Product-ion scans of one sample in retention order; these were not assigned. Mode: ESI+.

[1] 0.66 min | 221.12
(72.81;100.00), (137.06;3.03), (153.07;3.82), (165.11;5.42), (178.90;9.93), (193.17;15.93), (203.17;10.39), (205.02;74.66), (206.23;13.12), (221.27;3.79)

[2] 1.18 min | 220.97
(72.86;100.00), (161.19;3.37), (165.05;6.65), (179.10;5.99), (193.08;21.83), (203.19;17.66), (204.10;22.13), (205.03;83.79), (206.25;15.44), (207.23;3.24), (221.01;10.94)

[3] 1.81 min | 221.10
(72.75;100.00), (80.76;4.17), (158.87;3.32), (165.10;8.67), (175.19;5.85), (178.94;5.29), (193.07;13.53), (203.20;17.15), (205.02;88.87), (206.18;20.30), (207.00;3.96), (220.94;3.85)

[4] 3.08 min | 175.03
(59.74;42.07), (69.91;11.34), (111.97;8.48), (113.96;5.53), (114.89;3.15), (116.01;53.71), (130.00;36.69), (133.63;38.06), (147.06;3.25), (156.98;75.88), (157.95;100.00), (175.02;11.06)

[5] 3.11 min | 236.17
(148.94;100.00), (176.26;3.87), (176.92;32.86), (192.01;64.65)

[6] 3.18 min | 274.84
(122.83;28.52), (190.87;100.00), (206.96;60.84)

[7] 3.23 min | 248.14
(85.79;4.33), (97.88;3.02), (115.83;3.61), (164.09;3.89), (182.06;41.48), (194.12;9.94), (212.18;13.28), (230.06;100.00)

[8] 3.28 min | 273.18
(176.02;3.81), (192.06;3.61), (193.09;5.42), (208.06;10.12), (220.01;3.44), (225.07;100.00), (226.06;4.39), (237.05;24.95), (238.06;6.53), (255.15;17.10), (256.10;17.11)

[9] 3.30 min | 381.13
(192.99;3.60), (201.08;93.31), (219.09;100.00), (225.25;3.70), (244.78;3.59), (248.19;3.89), (252.23;3.04), (260.94;17.90), (266.12;6.25), (291.12;11.85), (292.26;6.17), (299.87;7.82), (307.23;6.28), (318.46;5.71), (321.10;21.14), (326.06;3.12), (336.35;7.58), (337.21;6.03), (339.50;3.75), (345.21;6.28), (358.40;5.80), (360.41;6.66), (362.18;11.12), (363.26;40.28), (364.22;8.39)

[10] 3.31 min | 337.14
(158.22;3.68), (175.06;51.37), (184.91;11.56), (205.15;14.17), (217.13;20.03), (243.02;5.25), (246.95;5.07), (252.94;3.96), (257.12;8.57), (258.02;3.15), (265.13;3.27), (267.31;3.46), (271.23;6.84), (275.67;20.59), (277.04;17.96), (283.29;3.35), (293.20;3.16), (301.26;11.54), (307.33;7.20), (319.32;100.00), (320.26;6.13), (337.41;22.81)

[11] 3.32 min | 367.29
(184.95;55.42), (186.10;17.08), (187.09;37.62), (202.96;60.45), (204.09;32.06), (205.08;100.00), (247.19;18.86), (248.36;5.71), (255.36;3.17), (265.13;4.10), (277.03;19.27), (283.25;3.85), (301.22;4.11), (306.43;4.11), (307.08;37.89), (313.30;4.41), (319.19;3.53), (322.02;3.47), (323.21;3.68), (331.18;9.31), (337.07;5.37), (349.26;74.46), (367.33;14.37)

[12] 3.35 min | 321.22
(140.71;3.31), (157.04;3.73), (159.05;100.00), (184.96;24.26), (204.96;7.76), (225.36;4.72), (230.41;3.54), (231.29;9.88), (239.41;9.35), (255.31;9.51), (260.07;5.11), (261.11;17.30), (268.14;5.08), (273.17;7.84), (276.20;7.23), (276.94;10.36), (279.84;18.64), (285.25;14.81), (290.96;4.36), (291.59;4.44), (303.12;54.54), (304.19;5.04), (312.22;9.04), (321.14;33.64)

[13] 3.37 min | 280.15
(103.90;33.81), (197.92;3.60), (220.98;94.04), (233.97;4.25), (244.19;3.78), (262.13;100.00), (265.04;4.78)

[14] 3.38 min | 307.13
(145.07;10.97), (159.03;4.43), (160.99;4.86), (174.89;5.57), (184.90;6.34), (186.94;9.85), (194.22;7.82), (198.87;4.36), (211.12;3.31), (216.88;22.02), (229.13;10.19), (232.10;4.30), (232.88;6.13), (233.88;3.71), (234.95;18.05), (240.99;5.55), (243.05;5.63), (247.01;58.59), (261.34;3.57), (271.16;17.86), (276.96;50.54), (289.08;100.00), (290.08;5.28), (307.06;5.18)

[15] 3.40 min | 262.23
(117.93;9.67), (129.96;4.10), (216.04;43.07), (234.11;29.00), (244.03;100.00)

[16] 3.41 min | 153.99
(69.77;6.19), (93.83;4.26), (111.81;21.90), (112.84;3.00), (125.95;1.75), (135.87;6.20), (136.87;53.42), (153.99;100.00)

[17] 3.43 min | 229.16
(69.87;17.30), (113.95;4.06), (123.91;7.51), (142.02;100.00), (170.00;12.01), (211.01;21.09), (229.12;7.65)

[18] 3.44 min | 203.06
(112.95;4.38), (119.05;5.19), (120.99;6.00), (131.24;6.86), (133.08;11.83), (141.12;3.10), (142.85;5.33), (147.02;8.90), (159.10;3.05), (160.96;100.00), (170.04;7.65), (172.62;8.14), (173.30;7.41), (174.89;37.33), (182.03;26.03), (185.10;91.65), (186.07;14.54), (187.13;17.59), (188.17;6.68), (190.78;6.36), (202.95;13.12)

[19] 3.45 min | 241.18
(83.96;17.66), (98.10;4.87), (128.03;27.42), (144.16;14.69), (168.09;7.18), (195.97;100.00), (197.05;6.25), (211.09;5.17), (213.12;9.42), (223.02;7.85), (224.05;9.00), (241.22;11.35)

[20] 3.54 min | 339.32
(201.08;21.53), (292.19;6.39), (303.13;7.60), (304.29;10.26), (321.24;100.00)

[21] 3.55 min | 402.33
(120.79;14.53), (136.80;14.00), (177.93;100.00), (192.12;4.18), (194.05;68.75), (195.09;3.84), (208.12;8.77), (249.31;7.86), (265.65;7.17), (266.33;19.06), (282.28;11.96), (361.21;3.47), (384.25;16.76), (385.38;23.22)

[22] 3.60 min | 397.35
(157.60;7.35), (185.09;9.01), (235.06;60.50), (236.20;5.12), (276.95;13.87), (294.29;5.37), (303.26;5.57), (306.85;13.39), (309.31;17.52), (318.64;5.87), (321.03;8.48), (321.89;5.04), (331.15;25.37), (332.08;16.32), (335.06;25.39), (336.97;9.91), (341.80;9.71), (343.27;5.45), (344.17;4.82), (351.33;7.22), (352.77;13.93), (361.16;8.51), (365.16;11.76), (367.26;11.33), (368.63;6.66), (371.85;10.55), (379.25;100.00), (397.40;24.46)

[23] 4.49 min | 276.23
(132.08;12.07), (230.15;41.36), (248.18;33.30), (258.13;100.00)

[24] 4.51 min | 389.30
(201.05;3.77), (203.08;11.63), (209.20;12.26), (211.02;4.78), (227.10;22.50), (245.11;12.83), (273.29;11.12), (287.47;5.47), (301.28;20.91), (327.43;4.92), (331.17;4.50), (345.09;3.67), (359.33;27.34), (360.38;5.43), (371.31;100.00), (372.37;5.62), (389.41;5.52)

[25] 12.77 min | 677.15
(515.46;28.47), (619.37;100.00), (641.40;73.93)

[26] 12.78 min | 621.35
(299.17;4.09), (317.16;100.00), (318.28;66.89), (319.22;67.63), (320.28;3.11), (458.60;4.88), (459.38;9.02), (489.35;6.54), (593.35;9.52)

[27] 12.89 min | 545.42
(185.02;83.06), (218.88;9.01), (241.30;12.41), (309.11;13.18), (322.38;10.53), (347.31;21.42), (365.52;15.09), (378.88;16.97), (383.30;100.00), (384.47;31.15), (391.04;19.26), (401.13;19.58), (431.77;14.47), (434.20;9.41), (453.54;13.96), (483.15;20.64), (483.76;13.56), (485.20;18.92), (485.86;12.85), (491.19;19.86), (509.85;22.58), (513.40;11.69), (514.24;30.49), (515.33;97.75), (516.48;27.12), (518.62;20.90), (527.58;44.51), (530.51;35.82)

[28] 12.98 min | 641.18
(389.23;100.00), (417.34;16.50), (433.03;6.68), (461.06;38.01), (521.15;5.51), (569.21;3.35)

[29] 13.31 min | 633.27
(331.10;100.00), (487.35;11.08), (575.40;13.98), (605.45;3.25), (615.06;3.58)

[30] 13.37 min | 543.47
(184.94;8.79), (309.28;41.63), (351.36;8.31), (363.26;16.41), (381.18;86.04), (382.34;9.76), (481.31;4.14), (483.49;4.61), (499.38;5.42), (513.31;100.00), (514.51;18.57), (515.63;4.10), (525.27;47.97), (526.33;7.07)

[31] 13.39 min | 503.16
(161.01;12.35), (175.00;6.27), (179.13;3.55), (217.06;3.59), (279.15;4.34), (281.13;4.30), (291.19;8.85), (311.27;42.41), (323.35;100.00), (341.20;16.15), (485.26;9.58)

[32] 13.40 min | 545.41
(185.07;17.61), (259.14;3.11), (309.13;100.00), (310.22;3.83), (353.34;3.05), (381.31;4.11), (382.28;5.83), (383.35;59.57), (483.26;5.30), (499.34;11.87), (514.66;4.79), (515.42;9.78), (527.32;9.80), (530.42;17.72)

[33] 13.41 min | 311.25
(137.04;4.28), (187.15;15.58), (247.05;4.70), (251.15;14.53), (279.12;100.00), (280.25;3.41), (296.23;11.86)

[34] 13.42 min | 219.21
(157.04;5.27), (159.01;13.57), (168.94;3.34), (173.99;6.85), (174.95;6.82), (188.99;100.00), (191.06;17.20), (201.09;27.22), (203.05;58.79)

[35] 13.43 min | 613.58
(356.34;0.91), (377.11;1.80), (451.23;3.34), (493.43;1.95), (515.28;1.09), (545.48;12.62), (547.40;2.48), (553.46;0.95), (559.37;1.34), (567.36;4.03), (577.36;28.20), (595.69;1.91), (596.52;1.15), (613.48;100.00)

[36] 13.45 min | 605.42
(309.11;5.21), (442.17;3.76), (443.33;49.83), (444.26;3.01), (544.81;5.22), (545.43;100.00), (547.39;21.97), (559.26;15.44), (575.50;7.96), (587.35;3.26), (588.46;3.14)

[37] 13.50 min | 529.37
(205.12;4.77), (277.12;5.31), (283.06;3.74), (335.12;10.91), (347.17;100.00), (348.27;9.55), (349.29;11.11), (367.28;6.46), (456.43;6.66), (487.92;46.12), (493.29;8.03), (511.18;10.59), (529.39;3.85)

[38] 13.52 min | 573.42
(309.29;8.86), (351.44;3.32), (381.31;11.33), (393.31;33.33), (411.25;100.00), (412.37;15.64), (493.41;3.12), (543.32;28.34), (544.53;7.29), (555.55;3.63)

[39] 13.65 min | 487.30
(163.02;5.03), (184.92;61.08), (325.05;95.26), (326.16;5.62), (446.01;100.00), (451.20;4.54), (459.42;5.47), (463.75;10.94), (469.41;9.33)

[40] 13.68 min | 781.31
(335.27;4.95), (461.22;3.61), (479.31;100.00), (487.30;14.75), (619.40;12.59), (637.34;10.49), (762.88;3.60), (763.49;5.05)

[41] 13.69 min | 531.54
(245.14;8.48), (275.20;24.63), (335.17;100.00), (336.17;10.38), (337.36;4.76), (347.24;5.31), (357.34;3.17), (362.19;3.93), (369.10;6.21), (399.35;21.95), (400.48;3.15), (441.42;7.59), (442.67;4.85), (483.30;5.81), (485.69;4.33), (490.13;3.08), (500.49;3.88), (501.62;5.38), (502.67;7.84), (513.30;7.17), (522.42;4.58), (531.48;11.55)

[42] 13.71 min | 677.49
(317.20;22.28), (483.22;3.14), (515.42;100.00), (516.42;22.85), (529.45;12.74), (530.46;7.14), (617.38;12.26), (639.49;3.94), (641.17;5.91), (645.48;4.26), (659.55;3.28), (662.49;23.24), (663.28;4.97), (677.43;21.95)

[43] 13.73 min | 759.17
(231.01;5.03), (241.17;10.38), (277.17;20.19), (281.19;5.97), (295.22;99.37), (303.22;100.00), (345.19;5.77), (361.26;3.26), (392.75;4.78), (447.47;25.90), (465.29;43.82), (503.52;5.08), (507.15;4.47), (570.82;4.16), (578.74;6.47), (596.72;3.55), (597.34;10.55), (603.31;3.61), (627.15;6.02), (678.27;3.17), (687.71;3.07), (701.27;9.05), (713.03;4.01), (714.93;8.19), (715.91;4.39), (723.30;22.22), (741.53;10.61)

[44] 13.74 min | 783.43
(335.29;5.21), (336.18;3.28), (337.33;6.82), (462.49;3.55), (463.30;4.42), (479.33;52.98), (480.26;83.98), (481.28;100.00), (482.32;5.26), (487.38;3.53), (488.25;4.72), (489.25;8.90), (621.41;3.23), (755.41;4.10), (765.69;4.45)

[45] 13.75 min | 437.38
(293.12;19.20), (329.31;5.74), (335.21;3.22), (375.21;100.00), (376.34;15.00), (377.32;35.11), (378.32;3.57), (419.30;13.22), (437.37;4.82)

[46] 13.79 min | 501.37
(247.02;4.26), (255.23;3.61), (277.10;8.60), (283.31;3.61), (305.13;4.78), (321.13;7.82), (339.18;7.61), (347.16;100.00), (348.15;10.72), (381.10;3.06), (395.10;7.10), (439.53;7.59), (455.07;3.05), (457.25;6.42), (465.31;5.82), (471.27;4.20), (483.17;36.99), (501.19;8.90)

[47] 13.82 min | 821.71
(567.52;10.15), (585.57;5.54), (603.69;8.08), (699.69;8.20), (717.70;8.78), (743.70;6.23), (759.69;24.37), (761.69;4.55), (777.68;60.60), (785.53;3.00), (803.56;100.00)

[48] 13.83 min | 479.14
(225.11;12.52), (227.00;12.32), (237.06;10.99), (240.97;28.96), (255.15;9.95), (271.14;5.44), (283.18;18.20), (299.05;8.45), (417.17;100.00), (461.14;25.22)

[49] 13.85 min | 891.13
(293.15;4.44), (295.21;17.16), (448.03;3.56), (457.21;100.00), (697.83;5.00), (829.54;3.83), (833.71;4.15), (873.16;10.63)

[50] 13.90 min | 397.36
(199.09;7.62), (201.08;8.51), (203.09;45.19), (205.05;11.65), (217.17;12.26), (223.24;7.20), (234.99;23.74), (237.00;10.28), (243.33;35.23), (263.30;7.17), (273.08;24.65), (287.14;8.59), (294.68;10.48), (295.28;17.24), (307.16;15.49), (310.23;8.59), (313.00;22.67), (320.97;10.63), (326.14;10.31), (340.42;7.48), (351.22;12.40), (353.02;10.34), (354.20;23.12), (356.95;40.33), (367.27;20.89), (379.21;100.00), (380.15;46.51), (397.15;31.54)

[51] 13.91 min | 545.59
(221.25;4.89), (239.20;9.45), (270.75;5.04), (329.08;5.65), (360.43;11.06), (365.24;29.22), (375.23;5.09), (377.41;15.50), (382.11;5.38), (383.34;20.59), (395.45;12.84), (413.27;40.19), (431.46;20.97), (449.50;32.69), (454.99;5.91), (455.64;10.57), (467.50;64.31), (485.40;92.38), (487.25;14.86), (491.47;14.69), (499.25;14.48), (500.69;9.64), (509.49;28.86), (515.57;7.64), (517.62;6.38), (523.39;8.53), (527.36;100.00), (545.50;20.67)

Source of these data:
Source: Actaea racemosa
MS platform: LTQ XL
Preparation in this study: Plant material and supplements extracted; some extracts fractionated by water-methanol steps; analysed by LC-MS/MS on an LTQ XL.
Sample: material: seed extract
Data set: Analysis of botanicals and botanical supplements by LC-MS/MS-based molecular networking: approaches for annotating plant metabolites and authentication
